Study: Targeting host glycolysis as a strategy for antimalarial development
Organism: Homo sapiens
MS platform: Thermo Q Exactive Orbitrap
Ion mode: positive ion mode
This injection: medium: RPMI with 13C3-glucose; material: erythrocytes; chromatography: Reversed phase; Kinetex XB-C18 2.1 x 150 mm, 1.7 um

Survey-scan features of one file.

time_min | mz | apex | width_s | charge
1.22 | 136.076 | 1.5e7 | 2 | -
1.22 | 229.155 | 1.5e7 | 2 | 1
1.22 | 218.139 | 1.2e7 | 2 | -
1.22 | 165.055 | 9.8e6 | 2 | -
1.22 | 116.977 | 8.6e6 | 6 | -
1.22 | 230.096 | 8.1e6 | 2 | 1
1.22 | 375.224 | 7.4e6 | 2 | -
1.22 | 210.116 | 7.1e6 | 2 | -
1.22 | 179.017 | 6.5e6 | 9 | -
1.22 | 133.032 | 6.2e6 | 2 | -
1.22 | 134.027 | 4.0e6 | 2 | -
1.22 | 262.128 | 3.8e6 | 2 | -
1.22 | 147.044 | 3.0e6 | 2 | -
1.22 | 104.053 | 3.0e6 | 2 | -
1.22 | 205.118 | 2.7e6 | 2 | -
1.22 | 246.091 | 2.6e6 | 2 | -
1.22 | 186.112 | 2.6e6 | 2 | -
1.22 | 779.610 | 2.1e6 | 2 | -
1.22 | 714.558 | 2.1e6 | 2 | 3
1.22 | 153.139 | 2.0e6 | 2 | -
1.22 | 249.494 | 2.0e6 | 2 | -
1.22 | 119.049 | 1.8e6 | 2 | -
1.22 | 420.180 | 1.5e6 | 2 | -
1.22 | 215.139 | 1.5e6 | 2 | -
1.22 | 189.123 | 1.4e6 | 2 | -
1.22 | 152.054 | 1.4e6 | 2 | -
1.22 | 186.106 | 1.3e6 | 2 | -
1.22 | 196.100 | 1.3e6 | 2 | -
1.22 | 465.936 | 1.3e6 | 3 | 3
1.22 | 194.118 | 1.2e6 | 2 | -
1.22 | 246.145 | 1.2e6 | 2 | -
1.22 | 172.133 | 1.2e6 | 2 | -
1.22 | 219.134 | 1.2e6 | 2 | -
1.22 | 464.516 | 1.1e6 | 2 | -
1.22 | 274.085 | 1.1e6 | 2 | -
1.22 | 174.149 | 1.1e6 | 2 | -
1.22 | 133.099 | 9.8e5 | 2 | -
1.22 | 370.200 | 8.5e5 | 2 | -
1.22 | 861.384 | 8.3e5 | 2 | -
1.22 | 69.071 | 8.0e5 | 2 | -
1.22 | 137.046 | 7.9e5 | 2 | -
1.22 | 493.338 | 7.1e5 | 2 | -
1.22 | 118.976 | 6.9e5 | 4 | -
1.22 | 477.251 | 6.1e5 | 2 | -
1.22 | 157.026 | 5.6e5 | 2 | -
1.22 | 118.973 | 5.3e5 | 2 | -
1.22 | 276.101 | 4.9e5 | 2 | -
1.22 | 121.065 | 4.5e5 | 2 | -
1.22 | 437.252 | 3.4e5 | 3 | -
1.23 | 81.018 | 1.6e8 | 2 | -
1.23 | 120.048 | 3.0e6 | 7 | -
1.23 | 507.354 | 2.5e6 | 4 | -
1.23 | 714.809 | 1.5e6 | 4 | -
1.23 | 300.278 | 1.3e6 | 5 | 2
1.23 | 857.468 | 1.2e6 | 3 | -
1.23 | 857.270 | 1.2e6 | 2 | -
1.24 | 120.081 | 1.6e7 | 4 | 1
1.24 | 166.086 | 1.6e7 | 5 | 1
1.24 | 158.035 | 3.5e6 | 14 | -
1.24 | 146.007 | 3.3e6 | 17 | -
1.24 | 366.179 | 2.9e6 | 2 | -
1.24 | 439.012 | 1.7e6 | 3 | -
1.24 | 439.213 | 1.6e6 | 3 | -
1.24 | 366.346 | 1.4e6 | 3 | -
1.24 | 439.414 | 1.3e6 | 3 | -
1.24 | 779.791 | 1.1e6 | 3 | -
1.24 | 857.570 | 1.1e6 | 3 | -
1.24 | 366.011 | 1.1e6 | 7 | -
1.24 | 370.031 | 1.0e6 | 4 | -
1.24 | 231.170 | 1.0e6 | 3 | -
1.24 | 386.159 | 9.4e5 | 9 | -
1.24 | 142.030 | 7.7e5 | 4 | -
1.24 | 522.328 | 7.7e5 | 3 | -
1.24 | 422.128 | 6.8e5 | 4 | -
1.24 | 168.020 | 6.1e5 | 6 | -
1.24 | 137.503 | 6.0e5 | 3 | -
1.24 | 217.044 | 6.0e5 | 2 | -
1.24 | 659.901 | 5.7e5 | 4 | -
1.24 | 443.195 | 4.9e5 | 2 | -
1.24 | 399.660 | 4.5e5 | 3 | -
1.24 | 454.273 | 4.5e5 | 4 | -
1.25 | 157.035 | 2.2e8 | 15 | 1
1.25 | 414.215 | 1.4e7 | 5 | 1
1.25 | 188.071 | 8.7e6 | 7 | 1
1.25 | 205.097 | 5.0e6 | 6 | 1
1.25 | 146.060 | 8.5e5 | 5 | -
1.25 | 614.358 | 8.3e5 | 3 | 1
1.25 | 225.010 | 6.6e5 | 11 | -
1.25 | 83.022 | 6.6e5 | 4 | -
1.25 | 411.382 | 6.5e5 | 2 | -
1.25 | 147.005 | 5.7e5 | 9 | -
1.25 | 261.110 | 5.6e5 | 4 | -
1.25 | 213.142 | 4.7e5 | 6 | -
1.26 | 79.022 | 3.9e9 | 2 | -
1.26 | 134.045 | 7.7e6 | 2 | -
1.26 | 138.018 | 7.8e5 | 10 | -
1.26 | 315.006 | 6.7e5 | 6 | -
1.26 | 285.100 | 5.5e5 | 3 | -
1.26 | 225.030 | 4.9e5 | 6 | -
1.26 | 420.064 | 4.8e5 | 3 | -
1.26 | 241.111 | 4.3e5 | 2 | -
1.26 | 144.081 | 4.2e5 | 2 | -
1.27 | 376.259 | 1.6e7 | 7 | 1
1.27 | 398.241 | 5.8e6 | 6 | 1
1.27 | 789.467 | 3.4e6 | 4 | 1
1.27 | 773.493 | 2.8e6 | 6 | 1
1.27 | 193.961 | 1.3e6 | 7 | -
1.27 | 523.312 | 8.4e5 | 7 | 1
1.27 | 311.996 | 7.2e5 | 6 | -
1.27 | 246.614 | 4.8e5 | 4 | -
1.27 | 242.061 | 4.4e5 | 2 | -
1.27 | 176.989 | 4.0e5 | 4 | -
1.28 | 393.286 | 7.8e6 | 7 | 1
1.28 | 247.144 | 3.9e6 | 7 | 1
1.28 | 393.020 | 3.7e6 | 7 | 1
1.28 | 390.010 | 3.2e6 | 7 | 1
1.28 | 269.968 | 2.0e6 | 7 | -
1.28 | 271.974 | 1.8e6 | 7 | -
1.28 | 157.042 | 1.3e6 | 12 | -
1.28 | 191.954 | 1.3e6 | 7 | -
1.28 | 240.556 | 7.8e5 | 4 | -
1.28 | 130.159 | 5.1e5 | 11 | -
1.28 | 194.962 | 4.1e5 | 6 | -
1.28 | 245.186 | 3.9e5 | 4 | -
1.29 | 79.022 | 4.0e9 | 6 | 1
1.29 | 189.531 | 8.6e5 | 5 | -
1.29 | 137.503 | 8.5e5 | 4 | -
1.29 | 165.501 | 6.0e5 | 11 | -
1.30 | 157.028 | 1.5e6 | 9 | -
1.30 | 154.993 | 1.2e6 | 16 | -
1.30 | 159.039 | 8.3e5 | 13 | -
1.30 | 165.003 | 4.1e5 | 4 | -
1.30 | 225.950 | 3.7e5 | 3 | -
1.31 | 421.317 | 1.4e6 | 7 | 1
1.31 | 145.487 | 6.3e5 | 9 | -
1.31 | 248.932 | 5.6e5 | 2 | -
1.31 | 299.978 | 4.9e5 | 5 | -
1.31 | 166.489 | 4.8e5 | 7 | -
1.31 | 158.513 | 4.3e5 | 3 | -
1.31 | 178.971 | 3.5e5 | 9 | -
1.32 | 148.060 | 2.7e7 | 8 | 1
1.32 | 176.009 | 3.0e6 | 14 | -
1.32 | 144.489 | 1.5e6 | 14 | -
1.32 | 184.995 | 1.5e6 | 13 | -
1.32 | 83.017 | 9.3e5 | 20 | -
1.32 | 366.179 | 7.3e5 | 3 | -
1.32 | 277.949 | 4.0e5 | 3 | -
1.33 | 79.022 | 4.2e9 | 4 | 1
1.33 | 80.025 | 9.2e7 | 20 | 1
1.33 | 80.021 | 3.4e7 | 20 | -
1.33 | 123.056 | 1.2e7 | 9 | -
1.33 | 145.988 | 5.3e6 | 12 | -
1.33 | 146.986 | 3.4e6 | 6 | -
1.33 | 138.000 | 2.3e6 | 13 | -
1.33 | 213.963 | 1.6e6 | 14 | -
1.33 | 137.503 | 1.1e6 | 9 | -
1.33 | 97.995 | 1.0e6 | 12 | -
1.33 | 154.487 | 9.9e5 | 6 | -
1.33 | 78.014 | 9.5e5 | 13 | -
1.33 | 246.931 | 9.3e5 | 16 | -
1.33 | 160.034 | 9.2e5 | 14 | -
1.33 | 164.967 | 7.4e5 | 7 | -
1.33 | 168.485 | 7.4e5 | 7 | -
1.33 | 145.490 | 7.2e5 | 9 | -
1.33 | 129.013 | 7.1e5 | 8 | -
1.33 | 176.975 | 6.7e5 | 9 | -
1.33 | 186.943 | 6.7e5 | 10 | -
1.33 | 140.010 | 6.3e5 | 3 | -
1.33 | 230.960 | 5.5e5 | 10 | -
1.33 | 161.027 | 5.5e5 | 4 | -
1.33 | 146.487 | 4.9e5 | 5 | -
1.33 | 308.973 | 4.3e5 | 3 | -
1.33 | 506.370 | 4.1e5 | 5 | -
1.34 | 137.002 | 1.8e7 | 13 | -
1.34 | 144.988 | 1.3e7 | 12 | -
1.34 | 287.978 | 5.7e6 | 13 | 1
1.34 | 167.487 | 5.4e6 | 10 | -
1.34 | 209.964 | 3.7e6 | 14 | -
1.34 | 157.515 | 1.6e6 | 13 | -
1.34 | 65.994 | 1.2e6 | 9 | -
1.34 | 177.007 | 7.7e5 | 7 | -
1.34 | 155.991 | 7.5e5 | 6 | -
1.34 | 215.958 | 6.9e5 | 9 | -
1.34 | 126.494 | 6.6e5 | 4 | -
1.34 | 138.998 | 6.3e5 | 5 | -
1.34 | 285.983 | 5.5e5 | 6 | -
1.34 | 167.988 | 5.4e5 | 2 | -
1.35 | 166.501 | 1.4e6 | 12 | -
1.35 | 191.977 | 9.3e5 | 11 | -
1.35 | 252.108 | 6.7e5 | 4 | -
1.35 | 137.476 | 4.3e5 | 5 | -
1.35 | 127.979 | 3.5e5 | 10 | -
1.37 | 145.986 | 1.3e6 | 12 | -
1.37 | 185.993 | 9.6e5 | 12 | -
1.37 | 228.965 | 9.2e5 | 10 | -
1.37 | 143.990 | 9.1e5 | 8 | -
1.37 | 319.001 | 5.9e5 | 10 | -
1.37 | 291.929 | 5.6e5 | 11 | -
1.37 | 105.981 | 4.2e5 | 12 | -
1.37 | 327.882 | 3.7e5 | 4 | -
1.38 | 148.992 | 5.3e5 | 4 | -
1.38 | 230.966 | 3.9e5 | 9 | -
1.38 | 136.972 | 3.7e5 | 9 | -
1.38 | 146.490 | 3.7e5 | 6 | -
1.38 | 250.005 | 3.7e5 | 5 | -
1.38 | 129.490 | 3.2e5 | 10 | -
1.39 | 79.022 | 3.3e9 | 3 | -
1.39 | 160.497 | 2.4e6 | 9 | -
1.39 | 473.119 | 1.6e6 | 10 | -
1.39 | 259.983 | 1.1e6 | 8 | -
1.39 | 134.956 | 4.7e5 | 12 | -
1.39 | 242.983 | 4.5e5 | 11 | -
1.39 | 112.051 | 4.4e5 | 5 | -
1.39 | 197.946 | 3.3e5 | 6 | -
1.40 | 134.045 | 3.2e7 | 7 | 1
1.40 | 88.040 | 4.9e6 | 6 | -
1.40 | 116.035 | 3.2e6 | 7 | -
1.40 | 153.489 | 3.0e6 | 11 | -
1.40 | 146.986 | 2.6e6 | 5 | -
1.40 | 74.025 | 1.6e6 | 6 | -
1.40 | 118.508 | 7.5e5 | 11 | -
1.41 | 79.022 | 3.7e9 | 6 | -
1.41 | 81.026 | 8.9e6 | 4 | -
1.41 | 328.019 | 6.1e5 | 4 | -
1.41 | 212.059 | 4.4e5 | 5 | -
1.42 | 342.984 | 1.5e6 | 6 | -
1.42 | 157.029 | 6.9e5 | 8 | -
1.42 | 168.962 | 5.9e5 | 9 | -
1.42 | 83.022 | 5.3e5 | 9 | -
1.42 | 259.958 | 3.8e5 | 4 | -
1.42 | 167.989 | 3.7e5 | 4 | -
1.42 | 287.162 | 3.3e5 | 4 | -
1.42 | 398.008 | 3.1e5 | 4 | -
1.42 | 134.920 | 3.1e5 | 10 | -
1.43 | 256.960 | 6.0e6 | 16 | -
1.43 | 301.957 | 5.1e6 | 23 | 1
1.43 | 150.951 | 3.9e6 | 11 | -
1.43 | 258.961 | 2.5e6 | 17 | -
1.43 | 178.946 | 2.1e6 | 16 | -
1.43 | 65.994 | 1.2e6 | 11 | -
1.43 | 427.095 | 1.1e6 | 5 | -
1.43 | 260.956 | 1.0e6 | 17 | -
1.43 | 247.963 | 7.4e5 | 7 | -
1.43 | 101.072 | 7.2e5 | 4 | -
1.43 | 265.978 | 4.1e5 | 5 | -
1.43 | 219.973 | 3.6e5 | 6 | -
1.43 | 254.964 | 3.4e5 | 5 | -
1.43 | 203.452 | 3.0e5 | 3 | -
1.44 | 273.962 | 8.2e6 | 10 | 1
1.44 | 240.987 | 4.4e6 | 12 | 1
1.44 | 79.029 | 2.3e6 | 4 | -
1.44 | 162.974 | 1.9e6 | 11 | -
1.44 | 88.077 | 1.0e6 | 6 | -
1.44 | 117.103 | 7.9e5 | 3 | -
1.44 | 152.951 | 7.6e5 | 11 | -
1.44 | 76.040 | 6.9e5 | 3 | -
1.44 | 255.963 | 6.1e5 | 11 | -
1.44 | 271.967 | 6.0e5 | 7 | -
1.44 | 264.968 | 4.6e5 | 14 | -
1.44 | 406.005 | 4.6e5 | 6 | -
1.44 | 180.946 | 4.0e5 | 4 | -
1.44 | 212.955 | 3.3e5 | 12 | -
1.44 | 154.947 | 3.0e5 | 6 | -
1.44 | 344.041 | 3.0e5 | 6 | -
1.44 | 208.980 | 3.0e5 | 6 | -
1.44 | 237.960 | 2.9e5 | 4 | -
1.45 | 131.118 | 1.1e7 | 12 | -
1.45 | 195.949 | 5.8e6 | 16 | -
1.45 | 245.968 | 4.0e6 | 7 | -
1.45 | 107.000 | 1.5e6 | 8 | -
1.45 | 167.954 | 1.2e6 | 6 | -
1.45 | 172.977 | 1.1e6 | 4 | -
1.45 | 116.006 | 1.1e6 | 6 | -
1.45 | 180.984 | 7.6e5 | 16 | -
1.45 | 263.934 | 5.2e5 | 6 | -
1.45 | 196.957 | 5.2e5 | 9 | -
1.45 | 236.975 | 4.6e5 | 4 | -
1.45 | 193.953 | 4.2e5 | 6 | -
1.45 | 265.930 | 3.1e5 | 6 | -
1.45 | 299.962 | 3.0e5 | 14 | -
1.46 | 185.964 | 7.9e5 | 6 | -
1.46 | 153.959 | 4.4e5 | 6 | -
1.46 | 219.010 | 3.8e5 | 8 | -
1.46 | 217.014 | 3.4e5 | 6 | -
1.46 | 212.934 | 3.2e5 | 6 | -
1.47 | 76.040 | 6.7e5 | 6 | -
1.47 | 219.048 | 3.0e5 | 6 | -
1.49 | 79.022 | 2.6e9 | 4 | -
1.49 | 191.048 | 4.6e5 | 3 | -
1.51 | 157.043 | 5.3e5 | 8 | -
1.53 | 79.022 | 2.1e9 | 3 | -
1.53 | 81.018 | 1.0e8 | 4 | -
1.53 | 123.056 | 1.4e7 | 3 | 1
1.53 | 150.058 | 1.9e6 | 3 | -
1.53 | 137.046 | 3.8e5 | 6 | -
1.56 | 79.022 | 1.6e9 | 3 | -
1.56 | 223.944 | 3.3e6 | 16 | 1
1.56 | 172.977 | 5.7e5 | 11 | -
1.56 | 127.513 | 5.0e5 | 11 | -
1.57 | 100.015 | 6.3e5 | 6 | -
1.57 | 236.975 | 4.1e5 | 9 | -
1.57 | 221.973 | 3.5e5 | 13 | -
1.58 | 88.507 | 8.2e5 | 38 | -
1.58 | 136.076 | 7.7e5 | 14 | -
1.58 | 165.055 | 5.3e5 | 9 | -
1.58 | 204.000 | 3.3e5 | 14 | -
1.58 | 213.959 | 3.0e5 | 11 | -
1.59 | 81.027 | 2.9e6 | 3 | -
1.59 | 182.081 | 1.7e6 | 12 | 1
1.59 | 97.512 | 1.0e6 | 45 | -
1.59 | 79.041 | 3.5e5 | 9 | -
1.61 | 338.102 | 9.6e5 | 6 | 1
1.62 | 131.118 | 1.0e7 | 9 | -
1.63 | 109.020 | 8.1e5 | 32 | -
1.63 | 100.015 | 5.5e5 | 4 | -
1.63 | 93.038 | 3.9e5 | 13 | -
1.65 | 191.049 | 3.5e5 | 4 | -
1.66 | 79.022 | 1.3e9 | 7 | -
1.66 | 320.091 | 4.6e6 | 4 | 1
1.66 | 130.967 | 1.4e6 | 14 | -
1.66 | 91.022 | 4.2e5 | 16 | -
1.67 | 132.102 | 1.2e7 | 14 | 1
1.68 | 86.097 | 4.3e6 | 14 | 1
1.69 | 113.964 | 2.4e6 | 11 | -
1.71 | 81.026 | 2.6e6 | 4 | -
1.71 | 290.135 | 2.3e6 | 5 | 1
1.71 | 330.073 | 7.9e5 | 8 | -
1.71 | 439.017 | 5.6e5 | 8 | -
1.71 | 346.038 | 3.3e5 | 8 | -
1.72 | 308.091 | 1.0e8 | 7 | 1
1.72 | 179.049 | 1.5e6 | 8 | -
1.72 | 615.175 | 1.2e6 | 5 | 1
1.72 | 233.059 | 7.6e5 | 7 | -
1.72 | 267.970 | 7.0e5 | 10 | -
1.72 | 361.002 | 3.6e5 | 8 | -
1.72 | 346.047 | 3.4e5 | 8 | -
1.72 | 162.022 | 3.0e5 | 7 | -
1.73 | 451.034 | 3.9e5 | 6 | -
1.74 | 233.982 | 1.9e6 | 6 | 1
1.74 | 236.992 | 4.0e5 | 6 | -
1.74 | 174.992 | 3.3e5 | 9 | -
1.74 | 207.967 | 3.3e5 | 10 | -
1.74 | 205.987 | 2.9e5 | 8 | -
1.75 | 230.983 | 4.2e5 | 11 | -
1.75 | 311.996 | 3.8e5 | 6 | -
1.75 | 275.008 | 3.1e5 | 5 | -
1.81 | 79.022 | 9.4e8 | 3 | -
1.81 | 182.985 | 5.1e5 | 72 | -
1.81 | 100.015 | 4.7e5 | 8 | -
1.82 | 149.023 | 3.4e6 | 28 | -
1.82 | 130.967 | 1.7e6 | 6 | -
1.83 | 79.022 | 7.3e8 | 3 | -
1.89 | 98.513 | 4.1e5 | 15 | -
1.90 | 74.061 | 8.9e6 | 32 | -
1.90 | 81.026 | 1.5e6 | 4 | -
1.91 | 79.022 | 7.1e8 | 5 | -
1.91 | 169.977 | 8.2e5 | 76 | -
1.91 | 139.988 | 7.9e5 | 74 | -
1.91 | 154.990 | 5.7e5 | 74 | -
1.91 | 141.983 | 3.1e5 | 65 | -
1.92 | 100.015 | 3.3e5 | 4 | -
1.94 | 141.959 | 1.3e6 | 73 | -
1.94 | 159.969 | 5.8e5 | 70 | -
1.95 | 251.070 | 4.0e5 | 10 | -
1.96 | 348.070 | 2.0e6 | 13 | 1
1.96 | 184.986 | 1.0e6 | 61 | -
1.99 | 79.022 | 6.7e8 | 6 | -
2.00 | 149.023 | 4.8e6 | 24 | -
2.00 | 81.521 | 5.9e5 | 37 | -
2.00 | 100.015 | 4.0e5 | 5 | -
2.00 | 90.508 | 3.0e5 | 39 | -
2.01 | 79.022 | 5.4e8 | 3 | -
2.03 | 81.026 | 1.1e6 | 2 | -
2.03 | 97.992 | 4.0e5 | 74 | -
2.07 | 81.026 | 9.8e5 | 21 | -
2.07 | 111.021 | 7.1e5 | 16 | -
2.08 | 98.513 | 4.1e5 | 19 | -
2.10 | 176.038 | 3.3e5 | 8 | -
2.11 | 74.061 | 8.2e6 | 14 | -
2.11 | 130.967 | 1.8e6 | 58 | -
2.11 | 116.972 | 7.3e5 | 76 | -
2.11 | 107.951 | 6.1e5 | 60 | -
2.11 | 274.092 | 5.6e5 | 25 | 1
2.12 | 79.022 | 3.7e8 | 6 | -
2.12 | 70.013 | 1.0e6 | 59 | -
2.12 | 135.945 | 9.9e5 | 21 | -
2.12 | 163.940 | 5.8e5 | 46 | -
2.12 | 161.970 | 5.7e5 | 60 | -
2.12 | 125.961 | 5.4e5 | 62 | -
2.12 | 153.956 | 3.0e5 | 60 | -
2.14 | 143.959 | 5.2e5 | 29 | -
2.14 | 186.981 | 4.1e5 | 61 | -
2.17 | 81.018 | 1.6e7 | 5 | -
2.20 | 79.022 | 3.1e8 | 3 | -
2.30 | 130.050 | 1.8e6 | 19 | -
2.33 | 79.022 | 2.8e8 | 6 | -
2.33 | 81.018 | 1.3e7 | 7 | -
2.35 | 74.061 | 9.1e6 | 13 | -
2.46 | 79.022 | 2.4e8 | 6 | -
2.46 | 307.083 | 1.8e6 | 22 | 2
